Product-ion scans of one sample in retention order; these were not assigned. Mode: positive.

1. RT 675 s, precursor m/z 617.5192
302.249, 8
320.278, 5
358.262, 2
441.435, 3
457.473, 2
471.487, 2
532.637, 4
571.316, 3
573.063, 2
581.436, 65
582.437, 3
599.435, 100
600.429, 22
601.993, 2

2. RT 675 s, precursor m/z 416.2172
96.864, 4
102.976, 4
149.170, 4
165.807, 4
172.005, 7
186.023, 11
192.038, 4
212.041, 6
259.071, 7
315.135, 100
343.130, 20
371.196, 20
393.701, 4
399.191, 5

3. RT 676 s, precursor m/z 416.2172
185.118, 5
234.117, 7
270.268, 4
294.208, 4
299.226, 11
338.185, 9
353.276, 9
354.164, 7
356.153, 16
371.302, 100
388.375, 8
397.386, 13
398.227, 77
399.310, 88

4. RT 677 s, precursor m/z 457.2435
123.114, 23
156.164, 94
157.143, 49
195.790, 14
381.440, 15
397.251, 24
411.410, 30
412.389, 47
413.461, 21
421.413, 23
422.254, 36
438.012, 16
439.315, 100
440.306, 78

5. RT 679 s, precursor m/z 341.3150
142.033, 6
180.191, 16
244.108, 6
260.258, 9
269.173, 70
270.141, 7
278.233, 37
293.257, 23
294.270, 10
305.246, 8
306.282, 10
323.226, 51
324.209, 100
341.311, 10

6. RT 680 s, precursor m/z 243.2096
121.092, 15
123.071, 14
131.106, 25
133.070, 21
135.126, 12
145.032, 21
147.117, 13
159.034, 87
161.090, 33
173.075, 100
175.153, 33
187.057, 88
201.140, 64
215.135, 20

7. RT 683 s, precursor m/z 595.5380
194.075, 16
220.120, 21
258.170, 11
298.147, 12
316.173, 8
318.238, 20
320.319, 9
481.067, 8
537.451, 28
539.192, 100
540.328, 10
577.468, 22
578.261, 19
586.599, 20

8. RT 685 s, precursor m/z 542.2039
264.314, 5
309.313, 5
318.131, 5
466.350, 4
468.170, 4
479.239, 6
481.282, 8
482.157, 5
484.318, 7
498.405, 8
523.765, 12
524.615, 48
525.260, 100
533.609, 8

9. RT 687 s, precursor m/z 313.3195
130.155, 3
142.122, 100
142.822, 2
172.122, 86
184.215, 3
313.318, 70

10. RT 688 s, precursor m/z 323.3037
239.018, 5
251.188, 5
260.244, 5
270.222, 13
276.292, 5
278.176, 100
281.289, 5
287.008, 5
287.931, 8
292.249, 11
295.264, 7
300.226, 5
305.245, 47
306.292, 21

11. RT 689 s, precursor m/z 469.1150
184.091, 5
216.092, 4
239.057, 3
262.114, 3
298.274, 7
397.336, 3
409.312, 3
413.033, 100
414.098, 8
423.397, 5
433.678, 3
450.388, 18
451.383, 23
452.291, 6

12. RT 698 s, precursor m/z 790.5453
233.122, 6
291.113, 20
349.214, 11
367.346, 3
425.414, 4
465.249, 8
493.238, 4
523.485, 6
524.361, 3
605.521, 65
703.398, 5
762.549, 3
772.933, 9
773.631, 100

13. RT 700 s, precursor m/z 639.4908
96.911, 3
129.009, 3
167.970, 3
189.237, 3
189.997, 3
320.255, 100
342.238, 40
343.830, 3
360.235, 32
378.247, 6
429.358, 3

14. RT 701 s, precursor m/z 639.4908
259.188, 4
277.247, 4
292.149, 5
293.181, 5
294.193, 28
310.126, 5
320.191, 86
328.180, 4
342.201, 100
583.398, 5
603.530, 6
619.713, 4
621.559, 54
639.493, 12

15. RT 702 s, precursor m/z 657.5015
292.191, 15
294.318, 10
296.266, 10
342.171, 23
358.342, 9
359.370, 14
360.215, 16
557.382, 19
597.354, 9
601.210, 13
619.516, 11
621.505, 37
639.490, 100
640.474, 17

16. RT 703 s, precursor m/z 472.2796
192.163, 15
320.303, 31
329.195, 17
335.223, 18
351.339, 24
353.067, 24
399.306, 41
409.340, 38
412.337, 36
427.239, 100
427.878, 21
428.799, 22
437.238, 70
455.365, 41

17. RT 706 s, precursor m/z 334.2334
94.948, 14
154.962, 10
184.069, 22
206.125, 34
221.097, 28
228.140, 31
278.195, 66
298.929, 16
316.214, 100
317.156, 39
331.844, 20

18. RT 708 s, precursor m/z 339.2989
131.110, 23
212.243, 21
229.263, 15
241.936, 13
259.733, 18
265.319, 25
275.109, 11
279.280, 13
294.345, 29
307.383, 12
311.360, 15
321.361, 100
322.297, 27
339.297, 99

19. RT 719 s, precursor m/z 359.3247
128.044, 60
148.979, 16
151.020, 17
168.020, 28
170.072, 56
184.009, 33
186.039, 19
261.235, 13
278.203, 13
279.176, 53
280.253, 33
296.167, 100
314.130, 43
341.214, 19

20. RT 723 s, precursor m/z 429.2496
98.984, 100
149.045, 9
208.953, 55
318.921, 8
341.017, 15
359.028, 25

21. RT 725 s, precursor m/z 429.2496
208.930, 11
318.889, 100
340.955, 21
411.291, 6

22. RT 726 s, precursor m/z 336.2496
150.072, 3
165.090, 3
169.993, 3
191.024, 5
208.149, 17
208.844, 3
214.164, 2
219.200, 2
220.050, 100
248.269, 2
262.102, 2
318.217, 64
319.183, 7

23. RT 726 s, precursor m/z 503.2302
149.041, 1
165.031, 3
217.098, 54
224.089, 34
297.125, 3
302.244, 2
315.138, 2
353.187, 16
371.198, 3
373.155, 2
429.217, 3
446.158, 1
447.168, 49
503.231, 100

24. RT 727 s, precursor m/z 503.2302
217.088, 8
223.994, 30
280.976, 2
353.129, 12
391.077, 2
429.339, 2
447.078, 100
447.684, 4
458.230, 4
485.290, 23
486.305, 10
494.676, 5

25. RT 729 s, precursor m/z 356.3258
228.273, 12
267.010, 12
268.034, 27
268.827, 13
280.289, 13
282.076, 12
284.270, 15
293.055, 22
296.360, 57
310.296, 15
311.262, 100
318.189, 74
338.317, 33
339.314, 27

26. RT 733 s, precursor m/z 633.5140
275.234, 19
318.282, 58
336.349, 88
349.321, 29
482.476, 20
491.513, 32
528.184, 20
533.519, 20
559.207, 34
571.495, 22
598.291, 21
615.369, 100
616.505, 59
631.584, 55

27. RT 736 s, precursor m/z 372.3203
187.092, 20
227.173, 7
275.144, 7
290.058, 7
296.313, 43
313.297, 22
314.250, 57
317.244, 11
327.015, 10
328.327, 66
329.097, 8
355.255, 58
356.167, 15
357.000, 100

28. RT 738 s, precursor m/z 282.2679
165.207, 3
198.239, 2
223.259, 2
245.195, 5
246.211, 4
247.201, 40
264.320, 11
265.191, 100

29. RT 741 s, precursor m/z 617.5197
129.887, 6
234.731, 6
254.146, 5
280.257, 8
302.233, 28
319.148, 6
320.243, 100
323.283, 6
405.840, 7
447.383, 6
568.690, 6
581.487, 65
599.500, 36
617.511, 13

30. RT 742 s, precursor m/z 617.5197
302.159, 3
320.205, 28
517.734, 2
543.472, 2
581.462, 87
599.462, 100
600.320, 9

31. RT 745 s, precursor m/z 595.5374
194.065, 8
220.039, 6
236.086, 3
298.152, 5
318.231, 4
396.112, 5
415.191, 4
508.410, 3
516.272, 5
537.332, 5
565.102, 3
576.530, 26
577.503, 100
578.469, 6

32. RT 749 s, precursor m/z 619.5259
104.058, 6
194.114, 13
268.977, 7
280.115, 19
304.231, 9
321.247, 14
322.241, 49
444.481, 5
462.383, 5
486.758, 6
549.217, 5
583.489, 100
601.500, 58

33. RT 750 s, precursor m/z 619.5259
273.051, 3
304.012, 5
324.233, 5
354.876, 3
393.307, 4
445.443, 3
448.323, 3
501.193, 4
534.353, 5
543.501, 3
559.416, 8
583.498, 66
601.477, 100
602.432, 11

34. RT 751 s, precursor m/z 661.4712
249.151, 14
262.085, 14
280.167, 19
332.197, 39
333.177, 14
334.181, 100
336.305, 23
348.149, 23
350.181, 55
352.280, 15
490.405, 13
505.435, 13
561.467, 38
643.482, 18

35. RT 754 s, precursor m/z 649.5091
256.126, 6
264.224, 9
280.195, 38
281.271, 38
313.113, 7
334.279, 8
336.163, 7
352.038, 29
354.130, 18
493.352, 21
507.216, 17
521.398, 16
631.476, 70
649.501, 100

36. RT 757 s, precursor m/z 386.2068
164.043, 3
241.227, 5
242.272, 3
256.066, 3
283.139, 6
312.315, 4
313.132, 44
314.210, 60
325.274, 3
329.152, 3
332.021, 3
341.369, 3
368.340, 59
369.259, 100

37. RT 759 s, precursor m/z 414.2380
302.136, 16
307.231, 12
313.151, 40
325.150, 12
336.217, 100
351.297, 28
352.202, 73
353.689, 34
354.313, 81
358.220, 30
369.242, 41
379.247, 13
396.257, 98
397.311, 42

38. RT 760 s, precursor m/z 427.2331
111.085, 4
128.965, 15
141.162, 3
269.120, 100
287.150, 25
342.260, 3
381.279, 2
409.140, 6

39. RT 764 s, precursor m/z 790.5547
227.280, 6
491.858, 4
493.235, 9
605.562, 100
606.361, 4
649.528, 13
705.092, 5
705.947, 4
716.994, 4
731.474, 4
747.397, 4
750.793, 4
772.579, 8
773.634, 12

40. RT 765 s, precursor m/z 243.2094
54.000, 6
139.022, 5
145.131, 16
147.096, 8
159.118, 41
161.097, 27
173.163, 100
181.979, 12
187.150, 24
200.234, 8
207.941, 5
215.251, 27
225.227, 20
232.035, 6

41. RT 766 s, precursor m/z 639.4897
236.274, 5
293.157, 6
294.165, 18
320.240, 100
342.172, 99
489.376, 10
498.295, 7
552.181, 9
554.160, 6
579.243, 13
583.369, 7
594.541, 7
621.471, 92
622.548, 18

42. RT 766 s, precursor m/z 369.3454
109.100, 2
149.044, 8
167.053, 2
181.026, 7
299.062, 3
313.121, 3
327.077, 100

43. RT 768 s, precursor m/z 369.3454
147.103, 4
207.248, 4
259.193, 4
280.953, 34
296.219, 100
309.152, 6
313.147, 44
323.290, 11
324.234, 27
327.124, 71
335.324, 3
342.262, 3
351.262, 26
352.253, 4

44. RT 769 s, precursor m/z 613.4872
319.018, 37
356.164, 65
357.116, 100
358.106, 56
454.018, 31
493.393, 48
513.042, 62
514.514, 37
528.714, 56
546.908, 49
555.234, 50
558.038, 37
595.706, 46
596.404, 42

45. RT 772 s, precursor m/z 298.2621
245.160, 5
263.191, 10
280.167, 25
281.140, 100

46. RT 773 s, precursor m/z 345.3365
116.145, 12
126.837, 13
137.040, 12
173.840, 11
207.110, 24
246.146, 100
260.090, 17
298.214, 89
327.236, 14
330.711, 11

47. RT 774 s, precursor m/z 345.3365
73.028, 33
202.052, 35
226.128, 22
239.733, 25
248.209, 22
259.313, 50
260.045, 24
262.167, 39
263.175, 97
284.158, 30
298.182, 100
315.359, 86
339.871, 24
342.326, 22

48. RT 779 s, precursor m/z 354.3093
103.113, 88
175.150, 100
211.075, 14
224.239, 32
262.248, 17
266.954, 33
270.929, 17
280.269, 19
291.124, 13
296.174, 66
309.142, 29
318.383, 33
336.336, 95
337.185, 29

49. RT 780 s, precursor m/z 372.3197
129.078, 5
146.962, 4
148.033, 2
242.164, 6
259.123, 13
260.166, 13
281.261, 2
309.273, 2
312.237, 2
327.190, 5
354.336, 8
355.941, 100

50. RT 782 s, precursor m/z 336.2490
164.042, 9
165.026, 28
166.109, 8
177.126, 3
180.011, 8
182.011, 9
194.050, 36
206.106, 100
208.137, 4
220.095, 8
276.267, 3
291.313, 21
318.225, 89
319.184, 17

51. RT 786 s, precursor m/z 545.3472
247.083, 19
266.082, 41
304.264, 15
305.286, 18
320.261, 40
336.297, 17
447.236, 52
469.480, 14
481.484, 14
486.299, 22
509.479, 15
526.327, 21
527.365, 100
528.215, 24

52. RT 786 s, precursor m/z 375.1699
263.046, 51
319.109, 100
375.171, 54

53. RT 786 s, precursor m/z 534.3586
236.125, 9
320.113, 4
320.254, 5
321.112, 4
375.171, 19
376.174, 83
377.177, 100
431.234, 6
432.237, 46
433.240, 97
488.299, 6
489.302, 50

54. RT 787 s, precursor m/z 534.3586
432.290, 9
433.247, 18
488.336, 17
489.312, 100

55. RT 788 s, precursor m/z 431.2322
208.939, 2
318.886, 11
320.855, 24
375.105, 100

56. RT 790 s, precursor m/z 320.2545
263.046, 6
264.049, 18
302.246, 1
320.255, 100

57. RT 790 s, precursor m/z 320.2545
207.219, 2
263.038, 40
263.977, 100
302.219, 16
303.085, 10

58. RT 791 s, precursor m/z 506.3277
128.953, 4
218.932, 3
222.745, 3
375.176, 10
376.174, 52
376.405, 4
377.177, 72
432.237, 27
433.240, 100
448.996, 4
457.659, 4
465.904, 4
489.303, 46
492.970, 3

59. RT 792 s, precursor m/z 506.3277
109.087, 23
168.799, 11
221.209, 15
334.317, 19
337.357, 43
418.301, 34
419.028, 15
446.194, 13
450.119, 20
471.205, 13
478.662, 22
488.112, 37
489.363, 100
490.039, 16

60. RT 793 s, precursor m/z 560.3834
266.127, 31
318.295, 14
334.338, 6
417.435, 7
431.496, 12
432.407, 8
488.235, 6
515.599, 8
516.416, 17
525.555, 39
526.606, 33
542.527, 10
543.453, 100
544.492, 39

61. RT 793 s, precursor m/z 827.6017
114.155, 3
185.199, 3
259.105, 3
341.255, 33
437.440, 4
462.139, 3
505.791, 3
509.281, 9
531.259, 55
532.263, 100
684.883, 3
698.553, 3
728.702, 3
781.984, 4

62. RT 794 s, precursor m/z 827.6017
319.149, 2
341.226, 38
379.024, 3
531.219, 48
532.242, 100
642.535, 6
729.625, 2
809.182, 3
810.665, 2

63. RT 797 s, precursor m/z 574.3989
261.065, 10
296.839, 11
389.238, 64
417.118, 14
431.367, 13
444.203, 11
487.288, 94
511.375, 13
516.358, 36
529.291, 100
538.370, 12
555.722, 13
556.381, 83
557.418, 37

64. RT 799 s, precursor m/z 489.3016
303.212, 2
344.964, 3
376.117, 9
377.208, 11
432.149, 38
433.235, 100

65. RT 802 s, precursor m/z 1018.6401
531.352, 100
532.226, 85
721.354, 8
754.453, 7
829.777, 8
882.636, 7
890.219, 6
934.466, 16
961.649, 8
962.915, 8
974.804, 14
1000.757, 16
1015.802, 8
1018.645, 55

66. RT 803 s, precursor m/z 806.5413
225.864, 10
492.965, 12
509.396, 25
548.019, 8
657.648, 8
659.138, 9
686.216, 11
708.785, 15
719.542, 29
748.461, 20
763.641, 8
788.461, 100
789.649, 10
804.695, 9

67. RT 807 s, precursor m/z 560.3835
199.208, 12
330.362, 12
387.354, 12
403.294, 11
431.310, 25
487.415, 84
497.223, 14
500.226, 16
515.520, 52
524.582, 74
525.471, 26
541.455, 20
542.474, 100
543.571, 52

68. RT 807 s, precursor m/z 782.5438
146.982, 3
184.073, 15
233.226, 3
243.212, 2
261.220, 6
279.232, 7
296.257, 5
319.110, 11
375.171, 100
421.774, 2
431.233, 28
487.296, 3

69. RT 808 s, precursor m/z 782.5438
242.904, 6
261.235, 20
279.161, 29
296.244, 100
373.245, 9
375.154, 42
431.215, 81
487.263, 85
488.140, 8
625.534, 17
640.745, 12
700.300, 8
764.407, 12
765.562, 13

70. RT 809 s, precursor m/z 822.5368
336.354, 14
509.280, 9
515.808, 6
531.362, 5
569.472, 5
681.309, 5
702.350, 5
708.483, 6
735.413, 7
738.202, 5
766.304, 13
768.417, 6
804.551, 100
805.634, 6

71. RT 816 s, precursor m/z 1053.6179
376.929, 32
584.033, 42
628.829, 31
634.299, 70
697.224, 32
878.107, 36
906.616, 100
993.595, 46
995.676, 36
997.524, 74
1015.901, 55
1017.094, 45
1028.521, 40
1041.376, 69

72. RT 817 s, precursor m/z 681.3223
194.996, 100
251.288, 4
267.236, 5
337.141, 4
425.143, 4
492.363, 7
493.689, 7
548.438, 5
583.274, 8
620.119, 7
621.380, 7
654.139, 8
663.566, 14
667.953, 6

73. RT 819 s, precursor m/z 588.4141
487.337, 21
497.685, 10
498.504, 17
525.517, 13
530.653, 10
531.281, 10
543.140, 22
544.176, 9
553.359, 10
556.487, 15
569.542, 28
570.441, 100
571.462, 71
579.026, 10

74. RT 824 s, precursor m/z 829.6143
93.127, 6
181.858, 6
223.864, 7
244.770, 6
266.004, 6
276.327, 6
375.155, 7
502.147, 6
524.203, 7
531.260, 75
532.263, 100
586.914, 5
628.032, 6
646.251, 7

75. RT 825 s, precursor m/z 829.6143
341.316, 3
342.244, 4
450.336, 3
531.229, 71
532.246, 100
533.114, 4
811.574, 14
829.617, 12

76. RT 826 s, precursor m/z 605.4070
135.115, 15
247.311, 24
265.293, 100
267.270, 36
321.228, 24
529.206, 13
531.557, 30
545.265, 18
547.414, 35
549.309, 21
550.311, 11
562.227, 19
569.590, 10
587.510, 43

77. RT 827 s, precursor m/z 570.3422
104.107, 5
184.073, 100
185.077, 33
186.077, 19
552.334, 3
570.344, 4

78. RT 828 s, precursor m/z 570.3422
183.970, 67
184.992, 25
185.971, 15
385.317, 7
514.245, 4
550.406, 4
551.419, 15
552.341, 100
553.508, 7

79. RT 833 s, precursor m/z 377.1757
263.046, 3
264.049, 12
265.052, 15
319.108, 2
320.112, 28
321.115, 78
377.177, 100

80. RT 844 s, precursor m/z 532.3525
320.111, 3
375.171, 49
376.174, 100
431.233, 23
432.237, 91
487.294, 3
488.299, 37

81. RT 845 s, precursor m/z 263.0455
121.026, 8
126.828, 4
133.175, 3
134.986, 3
141.040, 4
149.174, 12
175.181, 6
189.180, 9
191.851, 10
217.270, 7
227.161, 12
235.222, 7
243.193, 5
245.157, 100

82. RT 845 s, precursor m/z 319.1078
263.046, 100
319.109, 11

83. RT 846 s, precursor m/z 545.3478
106.861, 3
156.150, 3
178.229, 3
184.073, 100
185.077, 21
190.017, 3
266.135, 3
302.728, 3
324.938, 3
375.159, 11
376.158, 3

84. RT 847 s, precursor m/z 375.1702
263.046, 50
319.109, 100
375.171, 55

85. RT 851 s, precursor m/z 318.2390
263.046, 54
318.240, 100

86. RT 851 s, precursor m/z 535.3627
141.813, 3
238.104, 9
334.665, 3
375.161, 4
376.174, 18
377.177, 55
378.180, 47
412.016, 3
432.237, 13
433.240, 61
434.242, 100
489.304, 13
490.305, 75
535.363, 28

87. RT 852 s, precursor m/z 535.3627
432.302, 2
433.229, 13
434.261, 17
489.284, 23
490.284, 100
491.007, 2

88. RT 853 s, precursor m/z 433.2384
98.984, 100
147.116, 2
171.148, 3
208.952, 23
210.950, 26
212.946, 4
244.997, 6
320.919, 4
321.029, 2
322.916, 3
376.176, 2
377.089, 4
377.177, 9

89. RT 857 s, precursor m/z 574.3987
335.208, 3
389.257, 100
389.858, 4
431.389, 5
433.106, 6
487.316, 32
488.437, 5
501.411, 3
511.314, 8
529.392, 41
555.476, 8
556.365, 28
557.446, 5
564.970, 3

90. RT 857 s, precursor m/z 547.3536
104.107, 4
124.999, 3
133.084, 3
146.037, 2
184.073, 100
185.077, 49
186.077, 63
187.081, 10
269.743, 2
306.053, 2
382.317, 3
485.169, 2
529.338, 2

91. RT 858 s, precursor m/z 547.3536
183.990, 42
185.071, 25
185.986, 29
187.014, 11
266.086, 3
267.059, 3
425.323, 3
487.280, 21
488.386, 9
502.501, 3
505.313, 36
527.255, 8
529.263, 100
530.383, 46

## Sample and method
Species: Mus musculus
Instrument: LTQ Orbitrap Velos
Method: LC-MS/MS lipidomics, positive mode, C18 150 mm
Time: 6 days
Strain: C57BL/6J
Material: brain cortex
Treatment: mock (PBS)
Extract: MPLEx chloroform/methanol, lipid phase
Dataset: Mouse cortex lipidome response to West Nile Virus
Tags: omics, lipidomics, WNV
Repository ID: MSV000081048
